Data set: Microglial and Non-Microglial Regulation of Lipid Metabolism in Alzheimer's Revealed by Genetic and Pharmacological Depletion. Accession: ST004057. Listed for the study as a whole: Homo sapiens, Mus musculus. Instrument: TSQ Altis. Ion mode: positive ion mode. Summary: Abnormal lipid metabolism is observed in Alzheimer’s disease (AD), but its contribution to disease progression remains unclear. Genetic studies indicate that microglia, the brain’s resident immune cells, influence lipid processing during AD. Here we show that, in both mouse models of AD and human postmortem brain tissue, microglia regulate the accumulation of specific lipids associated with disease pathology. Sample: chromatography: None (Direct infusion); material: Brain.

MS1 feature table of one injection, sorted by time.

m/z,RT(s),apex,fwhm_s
521.6,59,1.8e5,3
749.0,301,3.2e5,245
912.9,302,3.4e5,252
984.8,302,3.4e5,17
889.8,302,3.1e5,251
940.1,302,2.7e5,243
879.3,303,3.3e5,245
974.3,303,3.2e5,17
937.0,303,3.2e5,7
866.2,303,3.1e5,248
886.9,303,2.8e5,247
825.2,303,2.3e5,245
726.1,303,3.1e5,247
991.7,305,3.1e5,263
887.9,306,3.1e5,5
825.0,306,2.7e5,5
982.1,307,3.3e5,11
968.8,308,3.3e5,10
876.8,309,3.2e5,8
942.3,309,3.2e5,9
901.1,309,3.0e5,14
906.2,309,2.7e5,9
985.3,310,3.4e5,27
896.1,310,3.4e5,9
968.1,310,2.9e5,255
855.0,310,2.7e5,9
982.7,311,3.2e5,258
882.1,311,3.1e5,6
860.0,311,2.6e5,258
920.3,311,3.4e5,12
965.8,311,3.3e5,254
879.8,312,3.1e5,5
988.1,312,3.0e5,19
822.9,312,2.9e5,6
627.7,312,2.9e5,8
989.3,313,3.3e5,20
846.1,313,3.2e5,4
912.2,314,3.4e5,16
905.9,314,3.1e5,14
983.1,314,2.9e5,6
